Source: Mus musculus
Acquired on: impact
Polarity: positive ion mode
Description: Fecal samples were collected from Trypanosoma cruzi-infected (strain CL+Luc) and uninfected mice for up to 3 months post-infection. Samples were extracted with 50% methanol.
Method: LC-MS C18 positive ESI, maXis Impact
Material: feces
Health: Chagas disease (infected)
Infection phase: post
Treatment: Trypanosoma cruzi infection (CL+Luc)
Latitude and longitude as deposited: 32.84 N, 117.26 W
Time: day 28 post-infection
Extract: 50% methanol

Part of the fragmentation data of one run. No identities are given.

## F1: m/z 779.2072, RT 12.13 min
M/Z: 117.095 175.136 186.128 233.179 380.247 389.253 402.262 409.270 409.772 431.282 431.785 433.279 438.290 447.295 460.302 460.806 467.311 489.322 489.827 496.332 496.834 505.336 518.342 518.849 525.351 547.366 554.377 621.420 665.442 679.461 723.491 737.504 759.522 759.859 760.194 779.206
norm. int.: 67 80 53 55 37 44 56 60 37 54 36 53 48 46 72 39 72 65 38 47 40 46 54 36 42 38 50 45 37 45 42 49 87 98 70 999

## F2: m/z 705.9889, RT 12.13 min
M/Z: 87.051 115.079 117.095 133.089 157.124 175.135 226.954 233.177 388.248 447.294 460.307 468.803 482.314 489.326 504.328 511.339 533.342 541.343 551.343 563.369 570.370 577.380 584.386 606.403 621.403 670.708 670.950 692.457 692.712 702.732 702.967 703.474 703.726 703.971 704.225 704.477
norm. int.: 136 256 284 194 176 201 179 153 146 215 156 138 153 138 135 134 135 141 135 168 181 152 159 135 145 156 140 136 201 163 157 999 781 707 599 415

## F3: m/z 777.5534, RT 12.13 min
M/Z: 99.086 117.096 157.126 175.136 186.127 233.181 373.241 375.237 380.251 389.255 402.263 409.272 431.282 433.278 438.289 460.305 467.310 489.325 491.322 496.333 518.347 547.367 554.378 563.378 621.424 665.444 679.462 723.494 737.505 759.525 759.861 760.188 774.195 774.531 774.869 775.204
norm. int.: 228 422 297 346 236 259 345 237 242 300 358 264 411 263 416 504 549 325 232 358 332 310 259 244 330 266 291 248 324 378 406 279 818 999 911 371

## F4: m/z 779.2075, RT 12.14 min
M/Z: 87.048 99.085 117.095 175.137 186.129 389.256 402.265 409.270 431.281 433.280 438.290 447.295 460.305 460.805 467.314 489.323 489.826 491.321 496.334 505.337 518.345 525.353 525.859 547.365 554.373 563.378 576.388 607.402 621.421 679.464 723.489 737.504 759.524 759.859 760.191 779.206
norm. int.: 32 32 70 49 37 41 44 50 76 37 53 49 55 36 54 72 36 32 69 49 48 45 41 54 36 39 35 31 38 46 39 57 60 74 35 999

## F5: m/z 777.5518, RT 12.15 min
M/Z: 99.085 117.096 157.127 175.137 233.179 375.239 380.248 402.260 409.270 431.282 433.275 438.291 447.296 460.307 467.314 489.321 491.319 496.333 505.337 518.342 525.356 547.364 554.379 563.379 605.408 607.403 621.423 679.459 723.487 737.507 759.520 759.858 774.199 774.534 774.871 775.202
norm. int.: 277 614 347 493 314 257 260 393 366 493 364 495 410 615 587 346 347 649 422 398 423 280 282 397 273 339 321 327 383 328 263 306 749 999 675 318

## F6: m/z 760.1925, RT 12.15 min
M/Z: 87.048 115.080 117.095 157.109 157.126 175.137 233.179 351.230 380.251 389.255 402.261 409.270 409.772 431.282 438.291 438.793 447.295 460.305 467.311 467.813 489.325 496.333 496.834 505.335 518.344 525.354 525.859 547.367 554.374 563.376 583.396 612.420 621.420 679.462 737.503 760.192
norm. int.: 56 58 121 58 68 111 67 58 84 100 61 156 58 60 177 96 125 80 179 103 94 157 104 123 68 137 73 59 97 93 76 59 113 119 140 999

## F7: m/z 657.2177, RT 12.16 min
M/Z: 117.095 175.136 363.203 380.250 389.256 396.248 409.269 409.771 425.264 431.281 432.274 438.291 447.293 454.286 467.315 467.814 483.307 489.326 490.318 496.331 496.836 512.331 518.344 519.335 525.351 525.855 541.350 554.374 570.369 583.393 583.890 599.387 653.411 654.416
norm. int.: 543 504 454 700 418 422 731 468 420 545 341 999 366 543 618 333 550 592 431 797 384 696 346 371 598 562 489 458 469 413 410 621 469 390

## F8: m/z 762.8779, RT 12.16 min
M/Z: 117.095 157.126 175.136 215.148 233.177 380.249 389.254 409.269 438.291 438.795 447.295 467.312 467.813 496.335 496.834 505.338 525.354 525.854 554.377 554.878 563.380 583.397 621.419 679.461 718.239 737.502 744.850 745.180 745.516 745.849 759.524 759.858 760.193 760.527 760.862 761.195
norm. int.: 58 28 39 23 25 43 38 52 65 31 54 58 43 80 33 54 46 23 38 25 40 38 30 44 25 46 225 223 94 37 728 999 737 350 152 57

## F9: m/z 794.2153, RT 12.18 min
M/Z: 99.085 117.095 157.125 175.137 186.128 389.255 395.254 409.269 424.277 438.290 438.794 447.294 453.298 460.307 467.314 467.814 477.305 482.317 482.820 496.334 496.833 511.337 525.356 525.857 535.347 540.362 540.864 569.376 583.398 679.464 709.468 737.506 744.850 745.181 767.516 794.215
norm. int.: 31 55 39 50 32 35 53 54 64 52 31 41 59 40 71 36 36 61 38 40 32 65 34 31 32 52 42 43 31 43 31 42 75 72 34 999

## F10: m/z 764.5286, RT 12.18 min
M/Z: 99.084 117.096 157.127 175.136 186.130 351.229 380.251 389.255 409.270 438.292 438.794 447.295 467.312 467.814 496.330 496.837 505.335 525.353 525.852 554.377 554.878 563.381 583.396 621.422 679.464 737.502 738.507 744.849 745.182 745.517 745.853 746.182 760.526 760.862 761.194 764.530
norm. int.: 38 65 35 73 58 38 56 53 95 110 56 76 94 53 81 46 64 65 44 59 36 56 66 56 53 68 36 360 349 237 91 41 41 96 40 999

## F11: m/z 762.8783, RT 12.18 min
M/Z: 117.096 175.137 186.127 351.229 371.245 380.251 389.256 409.268 438.292 438.794 447.296 467.313 467.817 496.330 496.838 505.337 525.354 525.858 554.373 563.381 583.396 621.423 641.440 679.457 737.501 738.509 744.849 745.184 745.516 745.849 759.524 759.858 760.193 760.525 760.859 761.198
norm. int.: 67 61 45 34 39 47 51 59 83 49 62 86 34 82 45 65 66 39 36 39 46 52 32 53 79 34 260 226 111 69 747 999 685 355 153 44

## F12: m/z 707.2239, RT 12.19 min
M/Z: 81.036 117.094 157.127 175.137 177.117 233.175 359.228 389.240 446.284 467.305 468.307 475.316 482.316 496.326 497.825 504.329 512.328 525.353 526.344 533.356 548.363 555.369 562.371 563.367 570.375 577.373 578.368 591.389 613.412 679.445 703.474 703.723 703.976 704.227 705.451 707.227
norm. int.: 48 68 56 75 50 40 42 38 42 34 43 42 53 40 48 68 34 37 48 46 37 38 42 43 37 37 48 41 35 36 46 72 121 68 61 999

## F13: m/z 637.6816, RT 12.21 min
M/Z: 117.095 158.968 175.135 226.954 233.178 331.216 409.266 409.767 417.266 431.277 438.293 439.289 447.299 453.294 467.318 482.313 482.815 489.320 489.819 496.325 497.327 511.339 526.343 540.361 547.363 547.870 569.378 583.386 598.398 623.422 634.181 634.432 634.676 634.926 635.434 637.683
norm. int.: 60 49 33 140 34 34 34 35 31 46 75 30 30 34 33 30 37 35 33 47 36 30 41 31 31 32 32 30 46 48 108 112 82 38 30 999

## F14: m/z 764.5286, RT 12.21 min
M/Z: 117.096 157.126 175.137 186.129 233.179 342.225 380.251 389.256 409.272 438.290 438.797 447.295 467.311 467.811 496.333 496.838 505.333 525.353 525.856 554.374 554.876 563.376 583.393 583.898 621.420 679.461 737.500 738.510 744.846 745.181 745.516 745.848 746.185 760.856 761.197 764.529
norm. int.: 64 43 40 34 42 36 57 64 55 96 45 91 90 74 106 63 56 90 49 54 38 47 40 37 69 73 68 32 556 610 331 147 65 106 47 999

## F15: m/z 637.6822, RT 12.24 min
M/Z: 117.096 158.970 226.956 362.860 366.240 380.239 453.298 460.301 467.304 467.808 489.326 496.330 505.334 526.356 569.389 621.427 634.176 634.431 634.678 634.773 637.679
norm. int.: 97 150 147 89 82 61 57 54 80 80 74 75 79 82 87 79 127 140 98 56 999

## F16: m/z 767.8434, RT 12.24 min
M/Z: 81.035 108.091 115.080 117.097 226.956 313.205 380.256 409.274 431.286 447.294 460.307 518.347 607.413 621.425 744.851 745.183 745.518 745.846 746.186 746.524 763.855 764.115 764.197 764.345 764.438 764.532 764.667 764.747 764.863 765.196 765.532 765.764 765.864 766.009 766.201 766.271
norm. int.: 26 38 43 31 40 32 29 37 29 34 30 30 27 26 511 533 322 202 91 36 31 48 687 35 29 999 25 38 851 389 240 82 44 97 49 44
